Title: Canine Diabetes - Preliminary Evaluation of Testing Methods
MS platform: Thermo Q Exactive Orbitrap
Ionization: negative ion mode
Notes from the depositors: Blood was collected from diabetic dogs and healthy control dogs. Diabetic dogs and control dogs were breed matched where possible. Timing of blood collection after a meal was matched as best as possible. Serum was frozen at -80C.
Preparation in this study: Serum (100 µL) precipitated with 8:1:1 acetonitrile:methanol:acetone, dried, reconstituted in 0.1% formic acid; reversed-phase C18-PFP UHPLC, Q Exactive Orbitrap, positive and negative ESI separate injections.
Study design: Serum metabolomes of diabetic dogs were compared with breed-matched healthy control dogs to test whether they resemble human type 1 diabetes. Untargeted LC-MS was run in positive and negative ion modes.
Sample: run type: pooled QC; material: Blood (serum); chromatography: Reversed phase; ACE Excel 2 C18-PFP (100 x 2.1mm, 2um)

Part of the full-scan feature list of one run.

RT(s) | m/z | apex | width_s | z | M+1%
67 | 220.939 | 5.0e6 | 5 | - | -
67 | 116.072 | 1.2e6 | 3 | 1 | 6
68 | 119.035 | 4.6e6 | 2 | 1 | 4
68 | 112.986 | 1.1e7 | 4 | 1 | 2
68 | 403.060 | 1.3e6 | 15 | - | -
70 | 116.035 | 4.3e6 | 3 | 1 | 6
71 | 313.065 | 3.1e6 | 18 | 1 | 14
71 | 88.988 | 7.0e7 | 314 | 1 | 2
71 | 329.029 | 8.7e5 | 11 | - | -
73 | 201.038 | 5.8e6 | 5 | 1 | 8
73 | 71.013 | 1.1e6 | 4 | - | -
73 | 89.024 | 9.8e8 | 4 | 1 | 3
73 | 133.014 | 4.9e7 | 4 | 1 | 4
73 | 187.042 | 1.5e7 | 4 | 1 | 8
73 | 177.040 | 1.0e7 | 2 | 1 | 6
73 | 149.009 | 2.9e6 | 3 | 1 | 3
73 | 179.056 | 2.3e6 | 4 | - | -
73 | 157.012 | 1.8e6 | 7 | - | -
73 | 117.019 | 1.4e6 | 4 | - | -
73 | 193.035 | 1.1e6 | 1 | - | -
73 | 186.045 | 3.7e6 | 4 | - | -
73 | 135.030 | 1.0e6 | 4 | - | -
73 | 87.008 | 9.4e6 | 4 | 1 | 3
73 | 263.008 | 1.2e6 | 5 | - | -
74 | 201.002 | 1.3e6 | 7 | - | -
74 | 85.004 | 1.4e6 | 27 | - | -
76 | 133.051 | 1.8e6 | 2 | 1 | 6
76 | 187.072 | 1.2e6 | 2 | 1 | 9
77 | 85.004 | 1.3e6 | 32 | - | -
80 | 369.005 | 1.1e6 | 10 | 1 | 17
82 | 133.051 | 8.8e5 | 5 | - | -
83 | 148.044 | 2.0e6 | 3 | 1 | 6
85 | 243.062 | 3.7e6 | 3 | 1 | 10
85 | 333.057 | 1.0e6 | 3 | 1 | 13
87 | 200.965 | 2.8e6 | 32 | - | -
91 | 147.030 | 3.2e6 | 3 | 1 | 6
97 | 173.987 | 1.7e6 | 3 | 1 | 6
98 | 129.019 | 9.1e6 | 5 | 1 | 6
98 | 306.925 | 1.0e6 | 31 | - | -
99 | 110.970 | 1.3e6 | 31 | - | -
102 | 174.956 | 1.4e6 | 28 | - | -
103 | 160.061 | 8.7e5 | 4 | - | -
106 | 278.998 | 3.4e6 | 6 | 1 | 8
107 | 357.031 | 4.3e6 | 4 | 1 | 12
107 | 296.063 | 1.3e6 | 4 | 1 | 15
107 | 167.021 | 1.6e8 | 4 | 1 | 6
107 | 335.049 | 9.9e7 | 3 | 1 | 12
107 | 128.035 | 3.5e7 | 5 | 1 | 5
107 | 257.016 | 1.9e7 | 5 | 1 | 7
107 | 166.013 | 7.8e6 | 3 | - | -
107 | 264.988 | 4.0e6 | 4 | 1 | 6
107 | 168.018 | 2.0e6 | 4 | - | -
107 | 229.021 | 1.9e6 | 3 | 1 | 7
107 | 334.041 | 1.4e6 | 3 | - | -
107 | 285.011 | 8.5e5 | 5 | - | -
112 | 96.960 | 2.5e6 | 18 | - | -
112 | 191.020 | 1.1e7 | 5 | 1 | 7
119 | 135.031 | 1.6e7 | 3 | 1 | 6
119 | 153.067 | 3.3e6 | 3 | 1 | 8
119 | 181.037 | 1.1e6 | 3 | 1 | 7
120 | 117.019 | 1.6e6 | 4 | 1 | 5
126 | 103.040 | 1.2e7 | 4 | 1 | 4
126 | 171.027 | 1.4e6 | 4 | 1 | 5
132 | 130.051 | 3.5e6 | 4 | 1 | 6
136 | 117.019 | 1.6e7 | 4 | 1 | 4
139 | 103.040 | 3.0e7 | 4 | 1 | 5
139 | 171.027 | 1.4e6 | 5 | 1 | 6
146 | 151.026 | 3.7e6 | 5 | 1 | 6
148 | 220.939 | 3.1e6 | 11 | 1 | 6
148 | 189.040 | 4.2e6 | 4 | 1 | 8
166 | 243.062 | 2.7e6 | 4 | 1 | 11
166 | 279.039 | 1.1e6 | 4 | 1 | 11
166 | 289.068 | 2.2e6 | 4 | 1 | 11
167 | 333.057 | 1.9e6 | 4 | - | -
182 | 89.024 | 1.1e6 | 9 | - | -
189 | 197.031 | 4.1e6 | 4 | 1 | 6
189 | 167.021 | 1.8e6 | 4 | 1 | 6
189 | 287.027 | 9.1e5 | 4 | 1 | 10
191 | 89.024 | 1.1e6 | 7 | - | -
199 | 89.024 | 9.9e5 | 14 | - | -
200 | 118.999 | 1.1e6 | 215 | - | -
200 | 200.965 | 3.5e6 | 269 | - | -
200 | 116.983 | 8.1e6 | 241 | - | -
200 | 180.067 | 5.9e6 | 4 | 1 | 10
200 | 110.970 | 1.6e6 | 268 | - | -
200 | 383.122 | 1.0e6 | 4 | - | -
200 | 248.054 | 9.6e5 | 6 | 1 | 10
208 | 89.024 | 9.4e5 | 3 | - | -
217 | 147.066 | 4.2e6 | 5 | 1 | 7
219 | 89.024 | 8.4e5 | 53 | - | -
242 | 117.056 | 1.4e6 | 5 | 1 | 6
256 | 89.991 | 1.4e6 | 298 | - | -
280 | 131.035 | 1.8e6 | 5 | 1 | 6
301 | 156.975 | 8.2e5 | 294 | - | -
301 | 306.925 | 1.2e6 | 258 | - | -
357 | 117.056 | 1.4e7 | 5 | 1 | 6
371 | 181.037 | 1.5e6 | 3 | 1 | 6
373 | 72.993 | 9.0e5 | 50 | - | -
374 | 164.072 | 7.3e6 | 3 | 1 | 10
374 | 220.939 | 2.3e6 | 6 | 1 | 6
374 | 232.059 | 1.4e6 | 4 | 1 | 11
375 | 100.004 | 1.9e6 | 65 | - | -
375 | 85.004 | 1.6e6 | 109 | - | -
376 | 187.061 | 2.2e6 | 3 | 1 | 9
380 | 326.088 | 2.5e6 | 2 | 1 | 17
382 | 165.042 | 2.3e6 | 2 | 1 | 6
392 | 88.004 | 9.1e5 | 88 | - | -
393 | 165.042 | 2.2e6 | 2 | 1 | 7
393 | 168.030 | 1.0e6 | 2 | 1 | 7
398 | 218.103 | 1.8e6 | 2 | 1 | 9
408 | 175.097 | 1.2e6 | 2 | 1 | 10
410 | 225.038 | 1.2e6 | 2 | 1 | 9
411 | 157.051 | 1.0e7 | 2 | 1 | 8
411 | 113.061 | 2.8e6 | 2 | 1 | 7
412 | 175.061 | 2.0e6 | 6 | 1 | 8
412 | 261.134 | 3.3e6 | 5 | 1 | 14
412 | 129.056 | 1.2e7 | 5 | 1 | 6
416 | 201.077 | 4.8e6 | 2 | 1 | 10
418 | 189.077 | 9.7e5 | 2 | 1 | 9
419 | 230.013 | 5.6e6 | 2 | 1 | 9
420 | 158.082 | 1.2e6 | 2 | 1 | 8
423 | 188.986 | 1.2e7 | 6 | 1 | 7
423 | 145.051 | 8.3e6 | 2 | 1 | 7
424 | 201.077 | 5.4e6 | 2 | 1 | 10
426 | 158.082 | 2.6e6 | 2 | 1 | 7
428 | 201.077 | 1.0e7 | 2 | 1 | 10
430 | 83.025 | 1.2e6 | 100 | 1 | 3
431 | 204.981 | 9.9e5 | 3 | 1 | 7
431 | 194.046 | 1.0e6 | 2 | - | -
434 | 195.052 | 2.4e6 | 2 | 1 | 7
438 | 189.113 | 1.5e6 | 2 | 1 | 10
440 | 259.130 | 9.0e5 | 2 | 1 | 12
442 | 189.113 | 1.8e6 | 2 | 1 | 11
442 | 181.992 | 1.8e6 | 3 | 1 | 7
442 | 179.057 | 9.2e6 | 2 | 1 | 7
443 | 172.991 | 3.6e7 | 5 | 1 | 6
445 | 194.046 | 1.7e6 | 2 | 1 | 9
446 | 197.043 | 9.2e5 | 5 | 1 | 7
446 | 261.134 | 2.5e6 | 4 | 1 | 14
446 | 175.061 | 1.7e6 | 5 | 1 | 9
446 | 129.056 | 1.8e7 | 5 | 1 | 7
446 | 215.092 | 3.1e6 | 2 | 1 | 11
448 | 181.051 | 9.4e6 | 2 | 1 | 10
448 | 189.077 | 8.5e6 | 2 | 1 | 8
450 | 203.092 | 6.0e7 | 2 | 1 | 10
450 | 225.074 | 4.4e6 | 2 | 1 | 10
450 | 239.069 | 1.2e6 | 2 | 1 | 11
450 | 287.045 | 9.2e5 | 2 | 1 | 12
451 | 160.842 | 9.0e5 | 7 | 1 | 3
451 | 189.113 | 8.3e5 | 3 | 1 | 11
452 | 181.051 | 1.3e6 | 2 | 1 | 10
453 | 174.956 | 4.0e6 | 80 | 1 | 4
455 | 189.077 | 4.8e6 | 2 | 1 | 9
456 | 131.071 | 2.8e6 | 2 | 1 | 7
457 | 129.056 | 1.9e6 | 3 | 1 | 6
457 | 224.056 | 2.0e6 | 2 | 1 | 12
457 | 274.089 | 1.0e6 | 2 | 1 | 20
458 | 206.101 | 7.9e6 | 2 | 1 | 16
458 | 410.191 | 1.7e6 | 2 | 1 | 33
458 | 203.083 | 4.1e7 | 2 | 1 | 12
458 | 271.070 | 5.2e6 | 2 | 1 | 14
458 | 407.172 | 4.4e6 | 2 | 1 | 25
458 | 429.154 | 2.1e6 | 2 | 1 | 26
461 | 127.077 | 3.1e6 | 2 | 1 | 8
461 | 239.054 | 1.7e6 | 2 | 1 | 10
461 | 171.066 | 2.1e7 | 2 | 1 | 9
461 | 301.024 | 8.4e5 | 2 | 1 | 12
465 | 187.097 | 1.7e6 | 2 | 1 | 10
465 | 189.113 | 1.1e6 | 2 | 1 | 10
468 | 233.103 | 2.7e6 | 2 | 1 | 11
468 | 218.997 | 1.4e6 | 4 | - | -
468 | 131.071 | 3.2e6 | 2 | 1 | 6
469 | 203.002 | 3.1e6 | 3 | 1 | 7
471 | 294.102 | 8.9e5 | 2 | 1 | 11
471 | 159.066 | 2.0e7 | 2 | 1 | 8
471 | 181.048 | 1.6e6 | 2 | 1 | 8
473 | 212.002 | 1.5e6 | 3 | 1 | 8
474 | 315.192 | 1.3e6 | 2 | 1 | 16
474 | 229.108 | 1.1e7 | 2 | 1 | 12
474 | 297.095 | 8.6e5 | 2 | 1 | 13
476 | 178.051 | 5.2e7 | 2 | 1 | 10
476 | 246.038 | 2.8e6 | 2 | 1 | 12
476 | 134.061 | 9.8e5 | 2 | 1 | 8
476 | 160.842 | 2.4e6 | 2 | - | -
476 | 162.839 | 2.3e6 | 2 | 1 | 2
477 | 263.103 | 1.6e7 | 2 | 1 | 14
477 | 331.091 | 9.1e5 | 2 | 1 | 16
478 | 217.108 | 3.1e6 | 2 | 1 | 11
478 | 186.056 | 1.9e6 | 2 | 1 | 11
478 | 245.129 | 1.2e6 | 2 | 1 | 15
479 | 203.092 | 1.4e7 | 2 | 1 | 10
479 | 271.080 | 1.1e6 | 2 | 1 | 12
479 | 131.071 | 5.6e6 | 2 | 1 | 7
483 | 172.098 | 1.4e6 | 2 | 1 | 8
483 | 165.019 | 3.3e6 | 2 | 1 | 9
484 | 261.134 | 2.0e6 | 2 | 1 | 14
485 | 203.092 | 8.7e6 | 2 | 1 | 10
486 | 131.071 | 1.7e6 | 3 | 1 | 7
486 | 185.082 | 1.9e7 | 2 | 1 | 10
486 | 158.082 | 2.4e6 | 2 | 1 | 7
486 | 253.069 | 9.4e5 | 2 | 1 | 11
486 | 215.083 | 7.0e6 | 2 | 1 | 12
486 | 218.101 | 1.5e6 | 2 | 1 | 15
486 | 283.070 | 9.4e5 | 2 | 1 | 14
487 | 247.119 | 1.1e6 | 2 | 1 | 12
487 | 183.066 | 1.1e6 | 2 | 1 | 9
487 | 139.076 | 9.4e5 | 2 | 1 | 10
489 | 261.134 | 1.2e6 | 2 | 1 | 13
493 | 183.066 | 2.4e6 | 2 | 1 | 10
493 | 139.076 | 1.2e6 | 2 | 1 | 12
494 | 186.113 | 2.2e6 | 2 | 1 | 10
494 | 172.098 | 3.0e6 | 2 | 1 | 9
495 | 212.002 | 3.6e7 | 4 | 1 | 9
495 | 279.989 | 1.8e6 | 4 | 1 | 11
496 | 160.842 | 1.3e6 | 4 | 1 | 3
498 | 203.092 | 4.2e6 | 2 | 1 | 10
500 | 240.981 | 9.6e5 | 3 | 1 | 11
501 | 203.002 | 1.2e6 | 3 | 1 | 8
505 | 160.842 | 1.0e6 | 3 | 1 | 3
505 | 185.082 | 8.8e7 | 2 | 1 | 10
505 | 253.069 | 4.8e6 | 2 | 1 | 11
505 | 231.087 | 2.5e6 | 2 | 1 | 11
505 | 315.040 | 1.9e6 | 3 | 1 | 13
505 | 221.058 | 1.7e6 | 2 | 1 | 10
505 | 141.092 | 1.6e6 | 2 | 1 | 10
505 | 287.023 | 1.0e6 | 2 | 1 | 11
506 | 217.108 | 9.9e5 | 2 | 1 | 12
506 | 187.007 | 3.2e6 | 4 | 1 | 8
508 | 231.124 | 5.6e6 | 2 | 1 | 12
508 | 200.129 | 1.5e6 | 2 | 1 | 12
509 | 230.013 | 1.2e6 | 3 | 1 | 9
511 | 232.082 | 6.3e7 | 2 | 1 | 10
511 | 158.009 | 8.9e6 | 2 | 1 | 5
511 | 300.070 | 2.7e6 | 2 | 1 | 11
511 | 160.842 | 2.1e6 | 2 | - | -
511 | 162.839 | 2.0e6 | 2 | - | -
511 | 217.108 | 1.6e7 | 2 | 1 | 11
512 | 285.096 | 9.0e5 | 2 | 1 | 15
512 | 203.002 | 1.2e7 | 4 | 1 | 8
512 | 283.082 | 1.1e6 | 2 | 1 | 14
513 | 121.030 | 9.0e5 | 2 | 1 | 6
513 | 151.040 | 1.5e6 | 2 | 1 | 8
513 | 257.034 | 1.4e6 | 3 | 1 | 11
514 | 173.082 | 1.0e8 | 2 | 1 | 9
514 | 195.064 | 7.1e6 | 2 | 1 | 9
514 | 369.153 | 1.3e6 | 1 | 1 | 19
514 | 212.979 | 9.1e5 | 5 | 1 | 5
514 | 168.989 | 8.8e5 | 5 | 1 | 6
515 | 242.997 | 1.2e6 | 3 | 1 | 11
516 | 174.956 | 5.1e6 | 46 | - | -
517 | 217.108 | 9.2e6 | 2 | 1 | 12
518 | 209.045 | 1.2e6 | 2 | 1 | 11
519 | 397.003 | 4.1e6 | 4 | 1 | 18
519 | 107.049 | 4.0e6 | 4 | 1 | 8
519 | 197.808 | 3.6e6 | 2 | - | -
519 | 164.836 | 3.2e6 | 3 | - | -
519 | 195.811 | 3.0e6 | 2 | - | -
519 | 199.805 | 1.6e6 | 2 | - | -
519 | 375.021 | 1.6e6 | 3 | 1 | 18
519 | 187.007 | 3.2e8 | 4 | 1 | 8
519 | 160.842 | 1.1e7 | 3 | 1 | 2
519 | 254.994 | 4.4e6 | 5 | - | -
519 | 79.956 | 1.7e6 | 3 | - | -
519 | 266.964 | 9.2e5 | 3 | 1 | 9
520 | 316.965 | 1.6e6 | 5 | - | -
523 | 199.097 | 9.4e5 | 2 | 1 | 13
524 | 165.056 | 3.4e6 | 2 | 1 | 10
525 | 171.066 | 1.2e6 | 6 | 1 | 9
526 | 217.108 | 1.5e8 | 2 | 1 | 11
526 | 253.085 | 4.0e6 | 2 | 1 | 11
526 | 113.024 | 3.5e6 | 2 | 1 | 6
526 | 285.095 | 7.7e6 | 2 | 1 | 13
526 | 435.223 | 1.7e6 | 1 | 1 | 24
526 | 347.066 | 1.3e6 | 3 | 1 | 14
526 | 206.082 | 2.4e6 | 2 | 1 | 11
529 | 230.997 | 2.8e6 | 4 | 1 | 9
530 | 255.087 | 6.9e6 | 2 | 1 | 13
533 | 203.002 | 2.6e6 | 4 | 1 | 8
536 | 153.019 | 2.7e6 | 7 | 1 | 8
537 | 165.056 | 2.7e6 | 2 | 1 | 9
537 | 194.046 | 3.6e6 | 2 | 1 | 10
539 | 245.139 | 1.1e6 | 2 | 1 | 13
540 | 197.082 | 1.1e6 | 2 | 1 | 11
541 | 289.166 | 2.0e7 | 2 | 1 | 16
541 | 357.153 | 1.5e6 | 2 | 1 | 16
541 | 361.223 | 8.3e5 | 2 | 1 | 20
541 | 185.082 | 2.5e6 | 3 | 1 | 10
544 | 171.103 | 8.2e5 | 2 | 1 | 10
544 | 345.155 | 9.4e5 | 2 | 1 | 17
546 | 231.124 | 9.5e6 | 2 | 1 | 13
547 | 199.098 | 7.6e6 | 2 | 1 | 11
551 | 299.111 | 7.4e6 | 2 | 1 | 15
551 | 485.237 | 1.2e6 | 1 | 1 | 24
551 | 361.082 | 1.1e6 | 2 | 1 | 18
551 | 231.124 | 1.4e8 | 2 | 1 | 12
551 | 267.100 | 4.0e6 | 2 | 1 | 13
551 | 463.255 | 9.6e5 | 1 | 1 | 24
552 | 245.093 | 9.1e5 | 2 | 1 | 16
552 | 160.842 | 1.3e6 | 5 | - | -
552 | 162.839 | 1.1e6 | 5 | - | -
552 | 229.108 | 1.0e6 | 2 | 1 | 16
552 | 200.130 | 9.2e5 | 2 | 1 | 13
553 | 209.079 | 1.7e7 | 4 | 1 | 11
553 | 413.149 | 4.5e6 | 3 | - | -
553 | 419.166 | 2.4e6 | 3 | 1 | 21
553 | 186.828 | 1.9e6 | 1 | - | -
553 | 187.097 | 1.4e9 | 2 | 1 | 10
553 | 397.184 | 1.5e7 | 3 | 1 | 19
553 | 223.074 | 9.6e6 | 3 | 1 | 9
553 | 375.202 | 2.5e6 | 2 | 1 | 22
553 | 187.364 | 1.6e6 | 2 | - | -
553 | 285.073 | 1.1e6 | 3 | - | -
554 | 91.003 | 1.1e7 | 947 | - | -
554 | 125.097 | 8.9e6 | 2 | 1 | 9
554 | 204.066 | 9.0e6 | 2 | 1 | 13
554 | 414.153 | 1.5e6 | 3 | 1 | 19
554 | 392.171 | 1.2e6 | 2 | 1 | 26
554 | 435.131 | 1.0e6 | 4 | 1 | 36
555 | 271.050 | 1.5e6 | 2 | 1 | 27
556 | 173.118 | 9.6e5 | 2 | 1 | 10
557 | 541.265 | 1.2e6 | 2 | 1 | 30
558 | 165.056 | 3.0e6 | 2 | 1 | 10
559 | 215.002 | 1.3e6 | 7 | 1 | 8
560 | 201.023 | 8.4e5 | 5 | 1 | 8
561 | 213.113 | 1.5e6 | 2 | 1 | 12
564 | 217.017 | 1.2e6 | 5 | 1 | 9
564 | 199.007 | 7.4e6 | 5 | 1 | 9
566 | 174.956 | 5.1e6 | 25 | - | -
568 | 151.040 | 1.8e6 | 2 | 1 | 9
569 | 182.988 | 9.9e5 | 3 | 1 | 3
570 | 539.250 | 1.1e6 | 2 | 1 | 30
571 | 243.124 | 1.8e6 | 5 | 1 | 13
572 | 295.028 | 8.7e5 | 4 | 1 | 16
573 | 173.118 | 7.2e6 | 2 | 1 | 10
573 | 201.023 | 2.3e6 | 4 | 1 | 9
580 | 462.177 | 1.3e6 | 2 | 1 | 25
580 | 491.286 | 8.8e5 | 2 | 1 | 23
580 | 245.139 | 1.4e8 | 3 | 1 | 14
580 | 281.116 | 4.3e6 | 3 | 1 | 15
580 | 513.268 | 1.2e6 | 3 | 1 | 30
581 | 313.127 | 8.2e6 | 3 | 1 | 14
581 | 383.153 | 2.2e6 | 3 | 1 | 22
581 | 375.097 | 1.2e6 | 4 | 1 | 17
582 | 159.103 | 3.8e6 | 2 | 1 | 10
582 | 187.097 | 8.1e5 | 3 | 1 | 10
584 | 144.045 | 1.6e6 | 2 | 1 | 10
586 | 245.139 | 7.4e7 | 2 | 1 | 14
586 | 313.127 | 5.0e6 | 2 | 1 | 14
586 | 281.116 | 1.7e6 | 2 | 1 | 14
587 | 375.097 | 9.0e5 | 2 | 1 | 16
589 | 213.113 | 1.0e7 | 2 | 1 | 12
591 | 243.033 | 1.4e6 | 4 | 1 | 13
591 | 160.842 | 8.6e5 | 2 | - | -
591 | 201.113 | 1.0e8 | 2 | 1 | 11
591 | 223.095 | 7.8e6 | 2 | 1 | 11
591 | 285.065 | 1.3e6 | 2 | 1 | 11
591 | 425.216 | 1.0e6 | 1 | 1 | 23
593 | 397.178 | 1.2e6 | 2 | 1 | 23
593 | 407.207 | 3.0e6 | 2 | 1 | 25
596 | 213.023 | 1.4e6 | 5 | 1 | 10
596 | 294.055 | 9.2e5 | 2 | 1 | 15
596 | 106.041 | 9.0e5 | 1 | - | -
597 | 173.118 | 1.5e6 | 2 | 1 | 11
598 | 141.049 | 7.1e6 | 3 | 1 | 7
598 | 168.103 | 4.3e6 | 2 | 1 | 10
598 | 301.063 | 8.4e5 | 2 | 1 | 14
599 | 297.038 | 2.8e6 | 1 | 1 | 16
599 | 205.012 | 9.5e5 | 2 | - | -
599 | 137.024 | 3.6e7 | 2 | 1 | 7
599 | 93.034 | 1.2e6 | 2 | 1 | 6
601 | 206.046 | 1.1e8 | 2 | 1 | 11
601 | 280.119 | 9.6e7 | 2 | 1 | 15
601 | 561.245 | 1.5e7 | 2 | 1 | 31
601 | 583.227 | 7.2e6 | 2 | 1 | 32
601 | 163.040 | 2.6e6 | 2 | 1 | 9
601 | 119.050 | 2.3e6 | 2 | 1 | 8
601 | 316.096 | 1.7e6 | 2 | 1 | 15
601 | 106.041 | 1.1e6 | 1 | - | -
601 | 160.842 | 8.9e5 | 2 | - | -
601 | 162.839 | 8.2e5 | 2 | - | -
601 | 348.106 | 4.4e6 | 3 | - | -
604 | 174.956 | 4.5e6 | 42 | - | -
604 | 413.200 | 1.5e6 | 4 | 1 | 24
605 | 331.140 | 1.2e6 | 2 | 1 | 16
606 | 259.118 | 1.1e6 | 2 | 1 | 13
607 | 106.041 | 1.3e6 | 1 | 1 | 6
608 | 213.023 | 2.6e6 | 5 | 1 | 10
608 | 235.097 | 2.2e6 | 2 | 1 | 14
608 | 191.108 | 1.7e6 | 2 | 1 | 13
608 | 281.103 | 9.3e5 | 2 | 1 | 15
612 | 259.155 | 3.0e7 | 2 | 1 | 15
612 | 327.142 | 2.1e6 | 2 | 1 | 15
612 | 369.174 | 1.4e6 | 4 | 1 | 21
615 | 159.103 | 9.9e5 | 4 | 1 | 10
616 | 259.155 | 2.5e6 | 2 | 1 | 14
617 | 196.025 | 2.5e6 | 9 | 1 | 9
620 | 259.155 | 2.2e6 | 2 | 1 | 14
622 | 345.155 | 2.7e6 | 2 | 1 | 18
622 | 331.176 | 1.4e6 | 2 | 1 | 18
623 | 240.979 | 2.7e6 | 6 | 1 | 8
